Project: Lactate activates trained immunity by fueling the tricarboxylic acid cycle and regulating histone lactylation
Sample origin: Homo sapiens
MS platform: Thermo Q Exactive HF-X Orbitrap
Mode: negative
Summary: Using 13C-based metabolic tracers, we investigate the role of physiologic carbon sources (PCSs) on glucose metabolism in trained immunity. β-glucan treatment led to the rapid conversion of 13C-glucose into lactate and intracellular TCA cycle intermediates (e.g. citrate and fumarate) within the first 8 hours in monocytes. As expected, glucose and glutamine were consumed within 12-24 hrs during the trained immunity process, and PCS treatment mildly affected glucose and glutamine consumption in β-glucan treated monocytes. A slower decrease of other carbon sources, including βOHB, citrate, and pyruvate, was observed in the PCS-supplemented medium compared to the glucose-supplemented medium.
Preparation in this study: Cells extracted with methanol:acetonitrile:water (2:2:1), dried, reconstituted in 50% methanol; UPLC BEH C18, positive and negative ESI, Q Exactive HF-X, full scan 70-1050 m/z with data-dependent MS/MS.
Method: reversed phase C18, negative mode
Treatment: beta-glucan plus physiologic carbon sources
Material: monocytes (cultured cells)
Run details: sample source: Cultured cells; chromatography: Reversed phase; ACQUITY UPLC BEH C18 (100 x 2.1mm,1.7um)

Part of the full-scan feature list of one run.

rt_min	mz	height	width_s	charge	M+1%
8.84	429.188	1.6e4	3	-	-
8.84	423.240	1.2e4	5	-	-
8.84	413.211	8.7e3	3	-	-
8.84	391.196	7.8e3	4	-	-
8.86	300.201	8.6e4	4	1	16
8.86	301.181	2.6e4	5	-	-
8.86	368.189	2.3e4	3	-	-
8.86	179.181	1.9e4	3	-	-
8.86	632.478	1.6e4	4	-	-
8.86	167.035	1.1e4	62	-	-
8.86	223.171	1.1e4	3	-	-
8.87	303.197	1.2e5	5	1	17
8.87	339.255	5.5e4	5	1	24
8.87	501.135	5.5e4	4	1	40
8.87	332.191	1.7e4	4	-	-
8.88	327.201	5.4e4	4	1	16
8.88	334.260	1.9e4	4	-	-
8.88	456.298	1.1e4	5	-	-
8.90	439.190	1.0e4	3	-	-
8.90	116.929	7.3e3	121	-	-
8.90	333.136	4.7e4	3	-	-
8.90	335.185	4.3e4	3	-	-
8.90	599.472	3.4e4	4	1	47
8.90	592.246	1.9e4	5	-	-
8.90	345.169	1.3e4	6	-	-
8.91	635.286	2.0e4	10	-	-
8.91	375.201	2.0e4	7	-	-
8.91	350.126	1.8e4	3	-	-
8.91	266.148	1.7e4	3	-	-
8.91	293.223	1.2e4	7	-	-
8.93	339.235	9.9e4	4	1	22
8.93	331.205	8.8e4	4	1	19
8.93	353.187	5.8e4	4	1	25
8.93	311.223	4.9e4	10	1	17
8.93	338.239	2.6e4	3	-	-
8.93	432.297	1.9e4	8	-	-
8.93	74.060	9.1e3	3	-	-
8.93	567.179	7.4e3	3	-	-
8.95	405.229	1.7e5	5	1	24
8.95	73.808	1.3e5	5	-	-
8.95	431.203	1.2e5	5	1	21
8.95	627.505	1.1e5	4	1	36
8.95	613.448	5.0e4	3	1	43
8.95	73.809	4.1e4	5	-	-
8.95	395.200	4.0e4	7	1	28
8.95	380.206	3.5e4	4	-	-
8.95	499.191	3.2e4	5	-	-
8.95	74.059	2.8e4	5	-	-
8.95	277.218	2.1e4	5	-	-
8.95	423.239	2.0e4	3	-	-
8.95	421.175	1.9e4	4	-	-
8.95	681.437	1.5e4	3	-	-
8.95	591.464	1.4e4	3	-	-
8.95	705.483	1.2e4	3	-	-
8.96	359.223	2.0e5	7	1	22
8.96	365.141	2.1e4	6	-	-
8.96	661.447	1.2e4	3	-	-
8.96	411.252	9.9e3	49	-	-
8.96	492.273	9.4e3	8	-	-
8.96	427.211	8.4e3	6	-	-
8.97	527.316	1.8e4	3	-	-
8.97	287.223	1.6e4	5	-	-
8.98	221.155	1.3e5	5	1	15
8.98	307.228	4.6e4	5	1	19
8.98	315.198	7.7e3	4	-	-
9.00	363.255	1.1e5	5	1	21
9.00	337.239	4.4e4	6	-	-
9.00	105.020	1.7e4	13	-	-
9.02	301.218	5.5e4	4	-	-
9.02	311.185	5.3e4	4	-	-
9.02	575.473	4.4e4	4	1	38
9.02	351.201	1.3e4	6	-	-
9.02	223.029	8.4e3	4	-	-
9.03	381.229	9.8e4	4	1	20
9.03	241.181	4.9e4	4	-	-
9.03	371.200	2.3e4	7	-	-
9.03	494.289	1.9e4	3	-	-
9.03	437.255	1.6e4	3	-	-
9.03	331.229	1.4e4	5	-	-
9.03	696.316	8.6e3	9	-	-
9.03	326.904	7.8e3	4	-	-
9.04	387.255	1.0e4	7	-	-
9.05	357.208	1.6e5	3	1	18
9.05	321.244	8.1e4	4	1	22
9.05	393.184	3.5e4	4	-	-
9.05	247.171	3.3e4	4	-	-
9.05	339.328	1.2e4	21	-	-
9.07	85.809	6.7e4	5	-	-
9.07	325.218	6.6e4	10	1	25
9.07	479.203	4.9e4	6	1	24
9.07	675.506	4.7e4	5	1	41
9.07	379.205	3.9e4	8	-	-
9.07	428.206	3.6e4	3	1	18
9.07	387.235	3.0e4	8	1	28
9.07	334.206	3.0e4	3	-	-
9.07	401.187	2.7e4	9	-	-
9.07	85.809	2.0e4	5	-	-
9.07	297.223	1.7e4	4	-	-
9.07	86.059	1.6e4	4	-	-
9.07	547.190	1.5e4	4	-	-
9.07	381.202	1.3e4	5	-	-
9.07	281.228	1.3e4	4	-	-
9.07	753.485	1.0e4	6	-	-
9.07	403.184	9.9e3	4	-	-
9.07	225.186	8.8e3	8	-	-
9.07	371.239	7.7e3	5	-	-
9.08	285.219	8.8e3	3	-	-
9.10	79.809	1.1e5	2	-	-
9.10	271.228	1.0e5	4	1	18
9.10	413.255	4.3e4	3	-	-
9.10	685.449	2.5e4	5	1	46
9.10	662.281	1.2e4	3	-	-
9.10	403.226	1.1e4	3	-	-
9.11	455.203	1.3e5	4	1	24
9.11	355.205	1.2e5	3	1	23
9.11	651.505	1.2e5	4	1	42
9.11	661.447	9.7e4	3	1	49
9.11	301.218	9.6e4	5	1	27
9.11	377.187	8.6e4	4	1	23
9.11	404.206	7.7e4	4	1	17
9.11	363.235	7.2e4	3	-	-
9.11	291.197	6.0e4	9	1	25
9.11	80.059	4.1e4	3	-	-
9.11	523.190	3.0e4	4	-	-
9.11	179.108	2.3e4	4	-	-
9.11	729.483	2.2e4	6	1	43
9.11	542.289	2.0e4	9	-	-
9.11	417.229	1.8e4	3	-	-
9.11	836.587	1.6e4	38	-	-
9.11	362.239	1.5e4	5	-	-
9.11	477.185	1.3e4	3	-	-
9.11	367.213	1.2e4	3	-	-
9.11	567.259	1.2e4	3	-	-
9.11	431.242	1.1e4	5	-	-
9.11	445.174	1.1e4	5	-	-
9.11	677.505	9.4e3	4	-	-
9.11	633.495	8.1e3	3	-	-
9.13	161.046	5.8e4	213	-	-
9.13	79.809	5.5e4	3	-	-
9.13	211.171	8.3e3	5	-	-
9.13	114.990	7.4e3	26	-	-
9.15	302.216	3.7e4	4	-	-
9.15	351.201	1.2e4	3	-	-
9.17	377.259	3.9e4	16	-	-
9.17	516.273	3.2e4	8	1	32
9.17	604.327	2.0e4	7	-	-
9.17	627.505	1.7e4	9	1	50
9.17	328.946	1.2e4	15	-	-
9.17	323.169	8.8e3	13	-	-
9.17	377.318	8.6e3	15	-	-
9.17	341.180	8.1e3	9	-	-
9.18	165.979	1.0e5	44	-	-
9.18	313.239	2.8e4	9	-	-
9.18	363.216	2.0e4	8	-	-
9.18	375.275	1.9e4	36	-	-
9.18	457.256	1.1e4	42	-	-
9.18	305.082	9.4e3	44	-	-
9.18	281.213	8.8e3	6	-	-
9.18	297.235	7.6e3	7	-	-
9.20	199.171	1.8e5	3	1	13
9.20	395.200	1.3e5	6	1	25
9.20	334.206	6.6e4	3	-	-
9.20	234.150	4.0e4	3	-	-
9.20	345.235	3.9e4	3	-	-
9.20	675.507	3.7e4	3	-	-
9.20	458.313	2.4e4	6	1	33
9.22	661.278	1.1e5	4	1	30
9.22	683.262	2.7e4	4	-	-
9.22	321.175	2.0e4	3	-	-
9.22	643.445	1.2e4	3	-	-
9.22	422.219	1.1e4	4	-	-
9.22	183.011	9.3e3	4	-	-
9.22	369.128	9.2e3	3	-	-
9.22	192.067	8.7e3	18	-	-
9.23	293.213	1.5e5	6	1	15
9.23	379.157	7.6e4	5	1	19
9.23	365.232	2.8e4	5	-	-
9.23	447.144	2.6e4	4	-	-
9.23	77.794	2.5e4	5	-	-
9.23	413.231	2.4e4	14	1	40
9.23	629.521	2.2e4	6	-	-
9.23	389.270	1.1e4	6	-	-
9.23	154.051	9.0e3	89	-	-
9.23	86.313	8.5e3	10	-	-
9.23	77.794	7.8e3	3	-	-
9.24	381.114	6.9e4	5	1	28
9.24	365.270	1.6e4	10	-	-
9.24	327.255	1.2e4	4	-	-
9.24	285.208	1.0e4	13	-	-
9.24	769.319	9.5e3	3	-	-
9.24	115.021	8.1e3	17	-	-
9.25	628.328	5.8e4	6	1	31
9.25	389.231	2.9e4	4	-	-
9.25	407.245	2.5e4	4	-	-
9.25	214.049	2.1e4	6	-	-
9.25	384.222	1.7e4	5	-	-
9.25	251.202	1.4e4	4	-	-
9.25	608.262	1.2e4	4	-	-
9.25	653.520	1.1e4	4	-	-
9.25	282.036	9.4e3	5	-	-
